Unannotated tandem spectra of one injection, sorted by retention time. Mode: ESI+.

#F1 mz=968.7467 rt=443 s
968.740(100)
135.118(21)
82.072(21)
270.313(13)
223.080(12)
933.793(12)
506.108(11)
269.149(11)
367.220(10)
847.383(9)
76.077(7)
271.235(7)
555.767(3)
936.717(2)

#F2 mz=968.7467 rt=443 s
968.735(100)
591.532(21)
270.310(18)
598.476(18)
523.423(12)
173.127(11)
71.086(8)
631.550(7)
933.783(7)
785.647(5)
712.539(4)
648.571(3)

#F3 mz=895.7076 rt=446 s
356.067(100)
184.074(82)
615.483(73)
374.098(70)
835.656(70)
599.505(47)
878.738(46)
714.599(37)
134.088(31)
618.460(29)
91.056(25)
593.517(24)

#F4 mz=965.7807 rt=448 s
647.501(100)
603.533(63)
673.526(62)
337.271(59)
621.488(56)
666.510(55)
949.722(52)
147.066(52)
948.769(48)
97.063(44)
665.506(41)
201.162(34)
907.730(33)
111.079(29)
187.113(27)
227.177(24)
243.176(24)
622.484(24)
505.104(22)
504.105(21)
342.014(21)
204.142(21)
619.464(21)
908.683(20)
503.100(19)
215.177(19)
474.998(19)
649.518(18)
620.483(18)
285.218(16)
579.433(16)
267.207(14)
604.526(14)
67.056(13)
207.114(12)
646.488(12)

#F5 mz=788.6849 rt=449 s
184.073(100)
124.998(14)
161.130(14)
543.430(14)
515.402(13)
575.497(13)
495.436(10)
547.464(10)
491.410(9)
519.444(8)
493.431(7)
625.515(7)
109.101(7)
391.285(7)
602.521(6)
215.178(6)
402.979(6)
571.483(5)
599.501(5)
517.429(5)
662.448(4)
117.067(4)
263.239(4)
183.102(3)
523.479(3)

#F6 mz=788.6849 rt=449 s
788.675(100)
184.075(94)
233.193(37)
515.407(35)
517.415(30)
235.205(29)
648.512(29)
545.464(27)
493.447(23)
571.472(20)
771.659(19)
185.075(16)
549.291(15)
285.235(14)
261.218(12)
495.433(11)
149.131(10)
574.493(9)
703.618(9)

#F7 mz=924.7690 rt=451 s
679.580(100)
223.061(74)
553.770(68)
119.085(64)
184.070(42)
758.535(36)
825.610(35)
626.462(27)
838.624(26)
446.123(21)
627.541(21)

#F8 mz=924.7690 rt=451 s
249.183(100)
552.780(52)
641.482(25)
551.491(19)

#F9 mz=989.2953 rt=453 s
355.072(100)
371.100(51)
281.051(28)
429.084(18)
446.121(15)
430.086(15)
223.061(14)
282.051(13)
445.122(10)
356.069(10)
372.104(10)
73.046(10)
268.003(9)
341.009(7)
503.108(7)
147.065(6)
266.998(5)
342.018(5)
431.087(3)
369.124(3)
357.070(3)
149.046(3)
415.038(3)
660.594(3)
631.484(2)
519.142(2)
512.325(2)
633.072(2)
355.659(1)

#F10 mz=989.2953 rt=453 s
355.070(100)
371.101(99)
429.084(63)
372.101(50)
445.119(42)
297.082(38)
446.121(35)
281.051(28)
356.070(28)
430.088(23)
445.155(15)
207.028(11)
224.065(10)
266.201(10)
221.083(9)
503.108(7)
578.125(6)
342.021(5)
947.215(5)
341.012(4)
519.138(4)
577.059(3)
520.138(3)

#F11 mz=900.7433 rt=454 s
589.479(100)
184.076(59)
663.469(47)
643.464(41)
720.721(41)
595.467(37)
590.480(34)
563.532(26)

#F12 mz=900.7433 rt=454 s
562.451(100)
627.460(81)
566.513(51)
883.701(31)
620.566(30)

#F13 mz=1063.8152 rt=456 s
355.069(100)
371.100(58)
429.088(54)
281.051(29)
445.120(24)
356.071(22)
430.089(22)
341.018(20)
221.083(19)
223.064(15)
372.103(10)
503.107(9)
297.082(8)
415.031(8)
282.050(7)
369.122(6)
197.794(5)
357.065(5)
266.998(5)
504.115(4)
446.124(4)
149.042(3)
520.136(3)
295.104(3)
431.092(3)
519.138(3)
373.102(3)
416.035(3)
342.017(3)
343.012(3)
521.134(2)
267.995(2)
443.151(2)
209.027(2)
147.063(2)
370.120(2)

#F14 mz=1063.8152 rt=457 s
371.101(100)
355.069(96)
281.049(35)
445.119(34)
372.100(29)
429.088(26)
297.082(20)
446.116(14)
295.100(14)
356.068(12)
519.132(12)
73.046(10)
503.107(10)
221.086(9)
430.089(9)
505.105(7)
504.101(6)
207.032(6)
1063.805(6)
147.068(5)
578.124(5)
341.020(4)
282.050(4)
521.137(4)
447.108(4)
223.068(4)
579.123(3)
224.064(3)
520.227(3)
266.997(3)
150.045(3)
357.064(3)
415.037(3)
372.419(3)
816.703(3)
373.096(3)

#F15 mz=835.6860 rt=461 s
184.072(100)
835.674(19)
356.069(16)
186.078(9)
636.386(8)
651.532(8)
177.113(4)
73.064(3)

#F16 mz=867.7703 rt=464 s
523.472(100)
549.485(51)
313.275(48)
623.501(32)
71.047(31)
285.222(31)
213.160(27)
595.471(24)
597.480(21)
569.454(20)
603.532(20)
573.483(18)
97.102(15)
133.100(14)
267.210(12)
551.506(11)
583.429(10)
469.379(9)
575.514(8)
197.129(8)
545.457(8)
356.336(6)
67.058(6)
189.165(5)
185.133(5)

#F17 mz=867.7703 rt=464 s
523.471(100)
547.473(49)
595.470(40)
151.110(34)
851.714(33)
575.514(30)
549.487(23)
570.458(20)
133.103(19)
311.238(14)
257.191(12)
609.485(12)
273.219(9)
603.530(9)
573.475(8)
239.182(7)
852.745(6)
623.500(6)
339.291(5)

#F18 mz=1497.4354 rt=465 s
355.071(100)
429.088(68)
221.087(31)
281.051(28)
503.108(28)
207.032(27)
327.002(16)
369.113(15)
415.035(7)
491.050(7)
577.120(5)

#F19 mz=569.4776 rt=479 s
371.230(100)
89.061(40)
553.435(19)
219.173(10)
175.095(5)

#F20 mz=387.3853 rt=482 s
296.331(100)
91.054(94)
89.061(41)
370.315(10)

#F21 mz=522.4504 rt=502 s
266.203(100)
224.060(87)
165.072(66)
283.044(51)
159.115(48)
319.096(44)
195.113(42)
227.145(41)
265.183(29)
123.116(28)
192.099(18)

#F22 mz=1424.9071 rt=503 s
355.071(100)
503.110(89)
207.035(63)
356.067(59)
429.084(58)
221.083(48)
281.045(47)
639.179(45)
415.038(39)
577.124(38)
430.093(36)
209.030(36)
372.097(35)
445.118(34)
297.081(33)
630.664(30)
325.084(28)
222.086(24)
296.104(22)
648.500(20)
295.100(20)
370.021(20)
343.011(17)
370.121(15)
429.137(6)
741.721(5)

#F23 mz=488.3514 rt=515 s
209.116(100)
453.227(74)
83.049(51)
347.338(10)

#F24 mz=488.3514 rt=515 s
75.055(100)
428.365(83)
231.085(39)
470.227(39)
69.069(36)
401.020(34)
98.098(33)
471.238(31)
270.147(16)

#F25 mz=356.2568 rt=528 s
95.085(100)
136.081(92)
197.150(50)
95.048(46)
338.313(38)
185.116(34)
60.081(33)

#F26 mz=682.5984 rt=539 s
143.015(100)
413.308(89)
115.019(43)
162.109(33)
87.028(19)
161.028(17)
279.233(16)
89.005(13)
215.141(8)
131.083(4)
431.313(4)

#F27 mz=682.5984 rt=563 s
143.015(100)
413.309(73)
89.004(32)
510.486(20)
60.973(14)
161.027(11)
371.294(8)
666.515(7)
647.430(6)
682.589(5)
393.269(4)
298.345(4)

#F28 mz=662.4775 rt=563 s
551.327(100)
495.266(59)
607.391(49)
645.537(6)
333.201(5)
495.215(3)
289.258(3)
552.322(2)
496.155(2)
132.101(2)
608.400(1)

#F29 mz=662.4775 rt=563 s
607.392(100)
551.333(33)
495.264(11)
383.141(10)
645.468(8)
341.301(6)
439.192(5)
421.267(4)

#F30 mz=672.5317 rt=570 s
459.281(100)
133.085(32)
656.570(19)
423.216(17)
553.441(17)
537.492(17)
311.252(13)
311.307(12)
362.167(9)
183.111(5)

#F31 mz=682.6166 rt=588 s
413.308(100)
115.021(61)
143.016(53)
87.027(23)
300.288(12)
161.025(9)
311.232(8)
74.098(8)
142.985(5)
147.079(4)

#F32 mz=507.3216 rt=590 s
251.162(100)
209.117(29)
408.148(21)
417.220(12)
191.106(7)
443.388(7)
161.099(5)
220.214(4)

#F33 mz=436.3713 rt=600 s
209.119(100)
313.236(66)
94.065(24)

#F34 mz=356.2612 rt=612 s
268.114(100)
296.912(97)
169.158(86)
79.055(48)

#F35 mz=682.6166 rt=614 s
143.015(100)
115.021(68)
89.005(22)
135.080(12)
413.314(9)
243.014(5)
131.985(5)

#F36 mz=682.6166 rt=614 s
413.310(100)
143.016(100)
89.005(56)
115.019(13)
362.300(13)
161.026(9)
665.452(7)
432.011(5)

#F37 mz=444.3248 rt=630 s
344.141(100)
289.135(52)
299.198(35)

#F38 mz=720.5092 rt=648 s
397.278(100)
270.319(92)
369.350(87)
175.112(43)
471.225(39)
337.280(33)
259.150(31)
472.902(23)

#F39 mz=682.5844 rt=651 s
413.310(100)
115.020(84)
143.016(84)
337.268(17)
298.342(15)
431.314(10)
181.087(8)
371.160(7)
195.138(7)
376.285(5)
147.080(4)

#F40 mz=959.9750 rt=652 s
298.348(100)
111.044(87)
100.110(52)
419.231(13)
565.320(5)

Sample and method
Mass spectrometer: 6560 Q-TOF LC/MS
Study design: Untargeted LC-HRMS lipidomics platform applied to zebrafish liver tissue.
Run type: pooled QC
Data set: Lipidomics of zebrafish liver tissues
Tags: lipidomics
